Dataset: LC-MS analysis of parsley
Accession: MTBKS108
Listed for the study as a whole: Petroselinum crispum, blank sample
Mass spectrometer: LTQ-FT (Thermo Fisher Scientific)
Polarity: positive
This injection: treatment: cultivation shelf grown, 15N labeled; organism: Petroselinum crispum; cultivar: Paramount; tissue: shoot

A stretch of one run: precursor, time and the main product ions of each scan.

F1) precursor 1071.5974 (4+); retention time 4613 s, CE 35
651.3345 6
652.4542 7
750.9667 7
778.2683 9
779.2366 10
844.3772 12
894.4835 9
896.2247 7
900.3031 15
908.6617 100
909.5399 20
917.4409 6
978.3573 6
983.4009 12
1006.9861 10
1092.1815 5
1169.3292 5
1170.5938 8
1178.2461 8
1195.6895 7
1198.9451 8
1226.7225 12
1234.7336 98
1235.5261 77
1238.6862 5
1248.7439 5
1259.5942 23
1283.2922 19
1292.4224 52
1293.0399 5
1295.4706 6
1392.5577 8
1501.8295 12
1541.9879 7
1651.6351 9
1740.1781 10

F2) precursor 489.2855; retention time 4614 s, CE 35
146.9558 23
165.0730 4
215.2267 18
221.1723 17
233.2310 15
251.2060 25
269.1082 5
289.3143 18
307.3052 11
325.3272 100
453.3077 5
471.4366 66

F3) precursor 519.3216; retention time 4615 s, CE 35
185.0816 30
186.0531 9
187.0892 6
502.3749 46
503.4908 100

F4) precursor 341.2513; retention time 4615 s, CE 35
325.2845 100

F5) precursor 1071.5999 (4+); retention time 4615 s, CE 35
310.2530 10
322.3843 5
409.2534 10
579.3571 13
729.4790 4
778.7767 6
842.6501 12
844.2300 9
851.6106 4
860.5541 6
894.5201 10
908.5800 68
909.6556 9
941.6530 6
1016.3116 8
1035.5229 5
1054.8435 4
1055.6232 8
1107.5446 21
1170.8756 10
1187.5625 6
1208.6150 4
1225.8340 15
1234.8523 100
1235.8678 9
1236.8101 4
1259.4600 27
1292.4875 51
1300.3118 5
1301.1375 4
1315.8406 8
1405.7799 6
1463.5765 10
1719.8048 12

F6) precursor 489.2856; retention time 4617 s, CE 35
147.0092 19
215.1867 25
221.0901 20
233.1667 16
251.2241 25
269.1184 6
289.1962 17
307.2628 9
325.2801 100
471.3488 66

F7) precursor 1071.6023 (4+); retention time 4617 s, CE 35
409.4094 10
508.4867 9
538.6329 5
679.6586 4
793.6511 4
908.4681 60
909.1263 9
1025.9441 5
1030.7454 10
1055.5425 10
1169.4103 5
1234.9766 100
1235.8479 27
1259.3043 23
1292.4753 36
1293.1525 12
1300.6357 5
1321.4233 5
1463.8375 5
1501.7701 5
1612.6805 6
1660.9664 6
1961.2878 6

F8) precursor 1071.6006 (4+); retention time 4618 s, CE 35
409.3237 12
508.4755 11
722.7462 9
778.8479 10
842.8662 26
843.5393 13
844.4792 21
899.8572 6
908.4470 54
909.1241 50
950.0876 7
981.1346 17
1006.9406 20
1025.2775 8
1092.6582 6
1107.7861 8
1169.5967 7
1215.8818 10
1234.7339 68
1235.4089 100
1249.0305 18
1259.3630 41
1292.4321 75
1293.2708 10
1300.4392 20
1321.3656 27
1364.6781 24
1443.8331 7
1497.3600 6
1556.3190 6
1660.8827 9
1687.7806 9
1739.9192 6
1889.5466 6
1960.9457 9
1962.4366 8

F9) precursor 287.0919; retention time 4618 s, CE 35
202.0667 4
202.9728 100
278.0287 15

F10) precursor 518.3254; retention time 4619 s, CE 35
184.0552 32
500.4673 100

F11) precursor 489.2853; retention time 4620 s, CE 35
146.9764 13
215.0921 16
221.1120 15
233.1632 14
251.1579 22
269.1783 6
289.3005 9
307.3617 7
325.2510 100
471.4104 47

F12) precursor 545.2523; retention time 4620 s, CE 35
227.0814 24
307.2214 30
318.6858 32
336.3407 36
341.3081 35
361.8469 24
390.1190 11
402.0508 22
404.1458 17
409.0095 14
427.3903 14
452.6788 16
458.4034 27
459.4603 22
471.3220 33
477.4221 16
484.9948 62
486.1127 17
494.3770 14
504.1965 20
508.2403 20
509.4402 20
520.5706 24
526.7210 83
527.6328 100
529.3052 14
535.7596 31

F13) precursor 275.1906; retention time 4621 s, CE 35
144.9890 100
162.9378 71
257.2509 37

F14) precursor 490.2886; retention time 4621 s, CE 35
146.9830 28
147.8839 13
165.1020 5
188.1403 4
215.2590 22
216.2726 15
221.1874 25
222.1337 8
233.1981 21
234.0581 5
251.2597 37
252.1919 10
289.2214 15
290.2100 13
307.2704 6
325.2732 100
326.3168 99
471.4489 47
472.3875 83

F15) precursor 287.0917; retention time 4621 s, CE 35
202.0587 5
202.9843 100
278.0736 14

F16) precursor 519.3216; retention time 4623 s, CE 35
184.9464 31
501.3961 100

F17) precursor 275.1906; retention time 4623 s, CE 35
144.9895 100
162.9296 68
257.1519 35

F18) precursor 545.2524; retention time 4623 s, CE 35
214.2176 12
222.9454 8
271.0591 8
291.2357 7
316.0137 15
369.3260 12
383.2957 8
400.4068 7
410.3056 9
412.9398 6
416.4683 11
425.7211 8
435.4188 10
438.0142 8
453.4772 10
465.2532 8
471.6932 11
474.1804 8
477.3019 13
492.0493 14
498.3270 13
500.7581 6
503.9446 10
509.3144 30
525.5102 6
526.3056 28
527.5026 100
533.6302 13
535.2344 10
537.0319 12

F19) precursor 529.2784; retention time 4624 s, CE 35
365.2806 100

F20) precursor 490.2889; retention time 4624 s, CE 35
146.9664 23
164.8547 5
215.0771 15
216.2242 16
221.1790 16
222.1722 7
251.2944 26
252.1856 21
269.3229 6
290.3355 10
325.3257 100
326.2914 91
471.7278 26
472.5269 62
481.1778 11

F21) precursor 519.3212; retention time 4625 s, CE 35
184.9800 34
271.1111 4
501.4831 100

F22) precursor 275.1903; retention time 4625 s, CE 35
145.0266 100
162.9009 67
257.1478 34

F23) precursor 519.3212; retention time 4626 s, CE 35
185.0991 35
272.2374 4
422.4486 4
501.3671 49
502.3970 100

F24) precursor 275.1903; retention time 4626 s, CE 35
145.0028 100
146.0645 77
162.9897 74
163.9812 55
257.1654 19
258.2560 49

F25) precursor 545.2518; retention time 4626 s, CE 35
206.1664 6
219.1467 5
254.8624 7
307.3120 6
330.2548 16
367.1165 10
374.9461 10
383.1553 8
386.4658 6
389.3776 9
395.1320 6
401.3978 16
411.3212 7
416.7915 7
419.3665 6
435.8118 6
436.5312 7
444.3138 5
449.2278 6
456.3881 7
459.9846 8
474.3553 6
475.4259 5
489.7284 7
495.2578 7
499.4800 5
508.3515 5
513.2792 6
520.1669 5
521.8126 11
526.7722 44
527.4688 100
528.1147 8
528.9113 8
530.6807 12
536.4565 9

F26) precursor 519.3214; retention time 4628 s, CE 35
184.9790 32
271.1394 9
421.4484 5
501.3843 100

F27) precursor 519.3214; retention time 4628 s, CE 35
185.0772 51
186.1400 8
271.2013 4
272.1725 9
422.4803 10
501.4274 100
502.4933 97

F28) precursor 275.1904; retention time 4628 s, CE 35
144.9847 100
146.0021 50
162.9303 68
164.0115 38
257.1279 26
258.1986 36

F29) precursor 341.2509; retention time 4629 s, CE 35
135.0060 5
247.2571 4
323.2380 100

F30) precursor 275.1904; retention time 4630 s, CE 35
144.9902 100
146.0170 65
162.9624 70
163.9853 44
257.1521 23
258.2263 37

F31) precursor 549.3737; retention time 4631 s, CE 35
163.0643 4
257.1985 6
275.2431 100
301.2140 14
530.5024 6
531.3918 12

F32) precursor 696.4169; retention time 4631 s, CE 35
245.2113 6
355.0614 11
408.4138 6
551.3177 6
597.8829 4
614.8275 12
645.2581 6
652.2557 7
661.4623 6
664.3466 100
665.3687 17
669.4340 7
678.7015 23
687.6485 5

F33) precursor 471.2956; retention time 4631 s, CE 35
147.0103 6
201.0779 6
217.2204 14
217.9676 21
219.1914 4
235.2489 22
277.2655 5
309.3452 100
325.2650 8
343.3146 7
361.2809 8
417.4161 38
430.1143 33
435.4535 34
452.6551 5
453.4199 36

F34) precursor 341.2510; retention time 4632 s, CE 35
247.3136 4
323.2668 100

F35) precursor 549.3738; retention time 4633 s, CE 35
275.2420 100
531.3699 5

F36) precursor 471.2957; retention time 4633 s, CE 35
147.0332 6
161.1274 9
189.0515 4
201.1832 5
217.2574 32
218.0022 7
231.1263 4
233.2442 7
235.2125 19
247.1028 6
289.2579 5
301.3120 9
309.2559 100
325.3154 12
337.2626 6
343.2776 12
361.4167 8
379.4075 5
393.4263 4
399.3660 6
417.3429 37
429.9490 25
435.3315 42
453.3871 47

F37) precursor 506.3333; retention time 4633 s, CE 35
238.9633 16
254.9923 38
301.2298 13
302.1137 100
345.8859 21
416.2140 16
457.2885 22
457.9549 24
461.3790 21
470.4140 33
471.5057 25
478.5862 30
487.5474 32
488.3498 36
497.3859 83

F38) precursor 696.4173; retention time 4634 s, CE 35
350.9766 4
355.1794 17
364.1948 5
499.4863 7
508.4058 6
516.8787 10
600.4100 6
664.4893 100
665.6287 26
677.3635 12
678.6251 23

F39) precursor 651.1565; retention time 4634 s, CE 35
271.1324 100
433.1903 5
519.1575 68
565.1804 7

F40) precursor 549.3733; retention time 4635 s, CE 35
275.2154 100
301.2023 6
531.4564 9
